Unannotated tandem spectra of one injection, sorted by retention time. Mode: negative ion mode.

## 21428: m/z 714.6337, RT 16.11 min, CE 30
                    mz Relative intensity [%]
              267.2331                    100
              464.3149                      9
              268.2366                      8
              446.3041                      4

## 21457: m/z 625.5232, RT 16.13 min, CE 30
                    mz Relative intensity [%]
              348.2243                    100
              285.1556                     92
              106.5785                     83
              100.6071                     82
              259.9172                     82

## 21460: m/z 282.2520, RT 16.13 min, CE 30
                    mz Relative intensity [%]
              282.2523                    100
               56.8099                      8
               87.5806                      7
              109.6768                      7
              184.4097                      7
              138.2798                      7
              166.7523                      7

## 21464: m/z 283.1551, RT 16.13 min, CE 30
                    mz Relative intensity [%]
              283.1568                    100
               59.0137                     80

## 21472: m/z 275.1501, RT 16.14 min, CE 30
                    mz Relative intensity [%]
               59.0139                    100
              275.1519                     92
              143.0719                     75
               79.9819                     31
              223.1317                     29

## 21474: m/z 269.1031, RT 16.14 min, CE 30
                    mz Relative intensity [%]
              155.9117                    100

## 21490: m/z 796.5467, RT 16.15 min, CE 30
                    mz Relative intensity [%]
              267.2331                    100
              714.5441                     22
              464.3141                     10
              268.2370                      8
              446.3045                      5
              279.2353                      5
              715.5479                      4

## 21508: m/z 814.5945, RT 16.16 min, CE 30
                    mz Relative intensity [%]
              281.2482                    100
              295.2663                     68
              267.2342                     60
              814.6021                     56
              309.2816                     45
              339.3280                     32
              311.2946                     19
              155.1490                     15
              224.8547                     12

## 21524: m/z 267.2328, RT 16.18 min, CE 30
                    mz Relative intensity [%]
              267.2330                    100
               73.1437                      6
              152.7077                      6
               73.0859                      5

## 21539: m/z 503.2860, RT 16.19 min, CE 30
                    mz Relative intensity [%]
               59.0138                    100
              113.0612                     35
               54.0443                     34
              123.0551                     34
              207.8325                     32
              159.9469                     31

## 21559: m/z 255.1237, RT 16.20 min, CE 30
                    mz Relative intensity [%]
               87.0084                    100
              255.1249                     83

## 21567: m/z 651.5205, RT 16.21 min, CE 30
                    mz Relative intensity [%]
              100.9337                    100
               77.4323                     84
              141.5233                     81
              102.6150                     81
              167.9582                     68

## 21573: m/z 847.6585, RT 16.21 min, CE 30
                    mz Relative intensity [%]
              773.6138                    100
              168.0435                     62
              787.6464                     53
              159.8717                     33

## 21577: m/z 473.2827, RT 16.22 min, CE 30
                    mz Relative intensity [%]
              473.2819                    100
               59.0139                     21
               87.0086                      9
              299.6797                      7
              392.8812                      7
               90.8696                      6

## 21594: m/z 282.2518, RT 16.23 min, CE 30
                    mz Relative intensity [%]
              282.2519                    100
              119.8080                      8
              163.5028                      7
              124.8660                      7
               70.5573                      7
              176.5003                      7
              193.8584                      7

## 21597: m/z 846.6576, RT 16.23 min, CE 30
                    mz Relative intensity [%]
              773.6218                    100
              168.0434                     45
              465.2367                     32
               98.9227                     30

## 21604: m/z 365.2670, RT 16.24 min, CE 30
                    mz Relative intensity [%]
              283.2634                    100
              365.2681                     20
              121.0297                     13
              272.1710                     12
              247.8428                     11

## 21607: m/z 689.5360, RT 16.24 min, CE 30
                    mz Relative intensity [%]
              135.8175                    100
              270.3402                     83
              162.5406                     79
              248.0268                     75
              102.5822                     68

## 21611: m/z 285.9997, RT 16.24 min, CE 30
                    mz Relative intensity [%]
               59.0139                    100
              238.1022                     25
               87.0088                     24
               90.8853                     23

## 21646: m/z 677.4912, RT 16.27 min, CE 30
                    mz Relative intensity [%]
              100.9339                    100
              158.9758                     97
              251.6514                     87
              204.4833                     77
              446.7783                     76

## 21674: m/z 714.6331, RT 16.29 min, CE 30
                    mz Relative intensity [%]
              267.2330                    100
              464.3190                      7
              268.2378                      6
              281.2489                      5
              267.1960                      4
              446.3034                      4
              506.0718                      4
              539.2446                      3
              362.9222                      3

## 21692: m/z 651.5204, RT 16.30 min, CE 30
                    mz Relative intensity [%]
              232.7235                    100
              121.0305                     94
              100.9339                     83
               73.5779                     77
              607.0591                     75
              128.2706                     72
              129.1978                     64

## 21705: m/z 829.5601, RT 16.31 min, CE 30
                    mz Relative intensity [%]
              281.2486                    100
              295.2650                     38
              282.2539                     30
              232.9692                     19

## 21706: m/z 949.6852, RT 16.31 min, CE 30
                    mz Relative intensity [%]
              949.6871                    100
              691.1287                      5
              745.0467                      4
              402.4768                      4
              458.1008                      4

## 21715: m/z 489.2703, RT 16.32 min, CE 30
                    mz Relative intensity [%]
               97.0659                    100
               59.0138                     92
               87.0089                     92
              113.0613                     91
              215.0103                     84
              165.0460                     83

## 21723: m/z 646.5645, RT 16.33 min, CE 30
                    mz Relative intensity [%]
               90.8681                    100
              642.7095                     94
              178.4115                     93

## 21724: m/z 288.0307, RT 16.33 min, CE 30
                    mz Relative intensity [%]
               59.0138                    100
              227.9728                     15
              203.9730                     10
              228.9815                      4
              185.9641                      4

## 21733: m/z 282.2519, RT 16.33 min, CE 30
                    mz Relative intensity [%]
              282.2521                    100
              268.8834                      6
               95.4385                      6

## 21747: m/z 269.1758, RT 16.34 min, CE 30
                    mz Relative intensity [%]
              269.1754                    100
               59.0137                     34

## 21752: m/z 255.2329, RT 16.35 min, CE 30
                    mz Relative intensity [%]
              255.2327                    100
              255.1975                     11
              255.2598                      2
              255.1611                      1
              255.1234                      1
              255.3037                      1
              255.2866                      1
              255.0867                      1

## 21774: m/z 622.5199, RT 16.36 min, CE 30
                    mz Relative intensity [%]
              384.4092                    100
              103.0731                     92
               87.8615                     88
               72.5021                     85
              107.1666                     84
               83.1660                     83
              112.3413                     82
               98.1898                     76
              239.5910                     75

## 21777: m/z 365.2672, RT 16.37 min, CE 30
                    mz Relative intensity [%]
              283.2635                    100
               81.4823                     22
               66.1048                     21
              285.3864                     19
              158.6360                     19
              255.3163                     19
              199.3608                     17

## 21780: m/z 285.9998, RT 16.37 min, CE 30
                    mz Relative intensity [%]
               59.0139                    100
              247.2406                     17

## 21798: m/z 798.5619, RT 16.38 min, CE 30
                    mz Relative intensity [%]
              267.2329                    100
              716.5601                     32
              466.3304                      9
              268.2365                      5
              281.2490                      5
              448.3201                      4
              717.5610                      3

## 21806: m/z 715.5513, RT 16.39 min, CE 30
                    mz Relative intensity [%]
              267.2331                    100
              466.3305                      9
              448.3201                      4

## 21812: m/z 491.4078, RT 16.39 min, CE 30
                    mz Relative intensity [%]
              409.4046                    100
               59.0139                     34
              491.4098                     24
              174.1979                     10

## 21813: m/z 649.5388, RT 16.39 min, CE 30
                    mz Relative intensity [%]
              284.2442                    100
               71.6656                     85
              259.4142                     77
              172.1452                     71

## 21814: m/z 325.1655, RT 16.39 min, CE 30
                    mz Relative intensity [%]
               59.0140                    100

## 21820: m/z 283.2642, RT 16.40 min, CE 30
                    mz Relative intensity [%]
              283.2643                    100
               83.0501                      1

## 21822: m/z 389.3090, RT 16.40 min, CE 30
                    mz Relative intensity [%]
               59.0138                    100
               87.0087                      5
              139.5322                      3

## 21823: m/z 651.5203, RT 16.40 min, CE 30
                    mz Relative intensity [%]
              154.9736                    100
               87.8776                     94
               91.0753                     76
              113.0623                     75

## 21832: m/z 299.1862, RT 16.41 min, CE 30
                    mz Relative intensity [%]
              299.1895                    100
               87.0090                     85
               59.0139                     81
              217.0035                     70
              113.0604                     50

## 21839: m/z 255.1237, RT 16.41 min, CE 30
                    mz Relative intensity [%]
              255.1234                    100
               87.0087                     58

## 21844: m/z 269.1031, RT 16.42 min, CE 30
                    mz Relative intensity [%]
              120.9696                    100

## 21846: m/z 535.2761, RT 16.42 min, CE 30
                    mz Relative intensity [%]
               59.0137                    100
              367.4003                     78
              156.3370                     65
               59.5656                     63
               77.6873                     60
              120.5966                     58

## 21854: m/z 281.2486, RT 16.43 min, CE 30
                    mz Relative intensity [%]
              281.2486                    100
              237.1862                      1

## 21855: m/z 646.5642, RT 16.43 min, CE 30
                    mz Relative intensity [%]
              100.9342                    100
               95.2238                     99
              107.1311                     82
              124.6396                     82
               82.5554                     81
              102.8471                     78

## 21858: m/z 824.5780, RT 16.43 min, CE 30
                    mz Relative intensity [%]
              281.2488                    100
              742.5745                     31
              478.3303                      8
              293.2494                      6
              743.5796                      6
              282.2526                      5
              281.2085                      4

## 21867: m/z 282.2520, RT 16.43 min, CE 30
                    mz Relative intensity [%]
              282.2531                    100
               83.0501                      9
              224.9281                      7
              201.0239                      7
              153.1512                      6

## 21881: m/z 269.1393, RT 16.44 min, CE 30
                    mz Relative intensity [%]
               59.0142                    100

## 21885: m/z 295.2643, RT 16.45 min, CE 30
                    mz Relative intensity [%]
              295.2662                    100
              213.1502                     33
               68.9565                     14

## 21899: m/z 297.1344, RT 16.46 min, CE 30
                    mz Relative intensity [%]
              121.0285                    100

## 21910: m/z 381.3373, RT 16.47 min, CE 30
                    mz Relative intensity [%]
              381.3334                    100
               59.0138                     27
              160.8623                     23
               96.1193                     23
              217.0041                     22
              241.8156                     20
               95.9793                     19

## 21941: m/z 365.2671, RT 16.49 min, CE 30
                    mz Relative intensity [%]
              283.2641                    100
              365.2681                     20
               59.0138                     20
              260.9414                     13

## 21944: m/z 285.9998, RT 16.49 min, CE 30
                    mz Relative intensity [%]
               59.0138                    100
               69.7139                     17
               59.8117                     14
               95.5977                     14
               93.8165                     13

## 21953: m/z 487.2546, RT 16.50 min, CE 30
                    mz Relative intensity [%]
               59.0138                    100
              113.0608                     76
              169.9190                     66
              110.0084                     53

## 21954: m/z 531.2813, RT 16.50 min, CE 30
                    mz Relative intensity [%]
              457.6525                    100
               59.0137                     97
               84.0585                     97
              216.2743                     96

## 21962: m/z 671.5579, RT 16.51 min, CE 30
                    mz Relative intensity [%]
              611.5771                    100
              101.1972                     24
              172.3701                     22
              126.8385                     22
              668.7463                     22
              146.6469                     22
              142.4176                     22
              121.6332                     21
               93.2292                     21

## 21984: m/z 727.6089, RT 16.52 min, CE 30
                    mz Relative intensity [%]
              281.2487                    100
              464.3148                      9
              446.3042                      4

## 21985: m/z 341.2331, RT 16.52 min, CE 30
                    mz Relative intensity [%]
              341.2308                    100
               87.0087                     93
               59.0139                     83
              170.1855                     44
              151.0747                     42

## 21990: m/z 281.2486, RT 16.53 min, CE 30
                    mz Relative intensity [%]
              281.2486                    100
              281.1823                      1
              281.3300                      1
              281.3122                      1
              281.1411                      1

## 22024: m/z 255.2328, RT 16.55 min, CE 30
                    mz Relative intensity [%]
              255.2326                    100
               87.0086                      1

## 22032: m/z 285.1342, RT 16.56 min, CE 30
                    mz Relative intensity [%]
               59.0139                    100

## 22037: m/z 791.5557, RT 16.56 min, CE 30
                    mz Relative intensity [%]
              281.2488                    100
              728.5632                     19
              140.0123                     12
              464.3194                      7
              370.4315                      6
              320.9683                      5
              323.6566                      5
               87.0234                      5
              366.8297                      5

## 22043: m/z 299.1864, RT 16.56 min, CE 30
                    mz Relative intensity [%]
               59.0139                    100
               87.0091                     41
              119.0882                     32
              131.9236                     28
              217.0037                     28
               91.0213                     28
              252.8395                     25

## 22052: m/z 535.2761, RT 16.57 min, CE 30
                    mz Relative intensity [%]
               59.0139                    100
              113.0610                     55
              184.9794                     51
              173.1504                     47

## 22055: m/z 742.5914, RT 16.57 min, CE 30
                    mz Relative intensity [%]
              279.2329                    100
              281.2485                     98
              480.3480                     10
              293.2504                     10
              478.3322                      8
              282.2525                      4
              462.3387                      4
              279.1932                      4
              267.2333                      4
              133.0502                      3
              280.2385                      3
              460.3197                      3

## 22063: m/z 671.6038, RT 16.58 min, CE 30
                    mz Relative intensity [%]
              611.5762                    100
              610.5726                     16
              369.3553                     13
              381.3573                      9
              612.5806                      7
              367.3448                      6

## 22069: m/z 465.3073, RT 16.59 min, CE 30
                    mz Relative intensity [%]
               59.0139                    100
               61.9885                     23
              405.2919                     23
              129.0213                     16
              210.1868                     15
              232.9484                     15
              359.7286                     15
              125.9396                     14
              403.2385                     14
              196.0182                     13

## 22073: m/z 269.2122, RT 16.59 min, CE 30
                    mz Relative intensity [%]
              269.2127                    100
               72.9931                     18

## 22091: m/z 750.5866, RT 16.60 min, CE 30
                    mz Relative intensity [%]
              141.0165                    100
              622.5110                     19
              164.0030                     17
              203.7930                     15

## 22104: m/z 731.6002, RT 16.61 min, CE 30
                    mz Relative intensity [%]
              282.2522                    100
              283.2550                     69
              281.2487                     65
              284.2581                     23
              121.0295                     12
              609.5659                      9
              466.3219                      8
              465.3212                      6
              467.3242                      5
              448.3130                      4
              140.0124                      3

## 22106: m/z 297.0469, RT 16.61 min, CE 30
                    mz Relative intensity [%]
               87.0088                    100

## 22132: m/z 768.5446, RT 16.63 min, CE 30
                    mz Relative intensity [%]
              307.2643                    100
              100.9334                     34
              158.9755                     24
              305.2500                     10
              478.3326                      9
              308.2674                      5
              159.0661                      4
              306.2521                      4
              669.9249                      3

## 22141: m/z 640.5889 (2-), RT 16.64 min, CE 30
                    mz Relative intensity [%]
              640.5889                    100
              355.3215                     16
              398.3644                     10
              410.3639                      8
              354.3368                      4
              309.3167                      4
              253.2174                      3
              622.5822                      2
              241.2181                      2
              270.2443                      2
              356.3248                      1
              380.3536                      1
              302.2704                      1
              399.3691                      1

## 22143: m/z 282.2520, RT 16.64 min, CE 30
                    mz Relative intensity [%]
              282.2520                    100
              158.7088                      7
              146.5388                      6
              110.4379                      6
               90.5034                      6
              233.6886                      6

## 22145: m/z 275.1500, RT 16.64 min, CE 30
                    mz Relative intensity [%]
              275.1525                    100
               59.0139                     66
              143.0719                     35
               57.0347                     25
               59.9057                     21

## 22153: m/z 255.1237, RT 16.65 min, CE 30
                    mz Relative intensity [%]
              255.1248                    100
              173.0455                     65
              224.0121                     49
               51.0323                     46

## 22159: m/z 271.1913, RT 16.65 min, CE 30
                    mz Relative intensity [%]
              271.1930                    100
               87.0086                     66

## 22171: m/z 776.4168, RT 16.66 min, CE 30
                    mz Relative intensity [%]
              103.9024                    100
              224.1521                     95
              132.9888                     92
              130.9410                     89

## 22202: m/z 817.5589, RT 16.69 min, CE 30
                    mz Relative intensity [%]
              283.2642                    100
              281.2496                     39
              817.5606                     17
              757.5410                     10
              283.3011                      7
              152.9955                      7
              284.2657                      6
              346.8593                      5
              572.4866                      4
              203.9604                      4

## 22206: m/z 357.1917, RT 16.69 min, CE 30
                    mz Relative intensity [%]
               59.0139                    100
              357.1884                     52
               87.0089                     50
              143.0716                     50
              188.0158                     32
              236.1092                     31

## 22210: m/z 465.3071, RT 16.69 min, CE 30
                    mz Relative intensity [%]
               59.0137                    100
              405.2867                     33
               61.9885                     13
               90.0457                     13

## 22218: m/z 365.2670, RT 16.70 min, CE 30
                    mz Relative intensity [%]
              283.2646                    100
              365.2666                     17
              201.0265                     16
              356.1459                     13

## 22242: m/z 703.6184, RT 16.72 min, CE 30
                    mz Relative intensity [%]
              643.6016                    100
              255.2336                     49
              100.9337                     27
              171.1090                     18
              129.9957                     17

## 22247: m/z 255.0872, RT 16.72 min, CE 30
                    mz Relative intensity [%]
               61.0757                    100

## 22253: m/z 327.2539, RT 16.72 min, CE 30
                    mz Relative intensity [%]
              327.2578                    100
               59.0139                     59
               86.9291                     19
              259.9722                     18

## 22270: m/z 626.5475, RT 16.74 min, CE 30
                    mz Relative intensity [%]
              208.6236                    100
              113.3809                     97
              213.2875                     95
               81.2756                     95
              160.8343                     93

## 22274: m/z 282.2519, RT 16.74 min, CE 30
                    mz Relative intensity [%]
              282.2518                    100
               53.5854                      8
              123.7975                      8
               78.4020                      8
               75.6067                      7

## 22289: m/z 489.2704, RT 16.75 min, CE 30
                    mz Relative intensity [%]
              489.2772                    100
               59.0139                    100
               61.9883                     88
               97.0663                     60
              319.7513                     58
              118.0122                     53

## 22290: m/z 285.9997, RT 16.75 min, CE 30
                    mz Relative intensity [%]
               59.0139                    100
              225.9796                     21
              218.7830                     15
              121.1260                     14

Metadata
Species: Caenorhabditis elegans
Instrument: Thermo Orbitrap ID-X Tribrid
Time: day 1 adult
Method: negative mode lipidomics, C18
Genotype: osm-8(dr170) mutant
Medium: NGM plates with OP50, 51 mM NaCl
Material: whole worms (day 1 adults)
Run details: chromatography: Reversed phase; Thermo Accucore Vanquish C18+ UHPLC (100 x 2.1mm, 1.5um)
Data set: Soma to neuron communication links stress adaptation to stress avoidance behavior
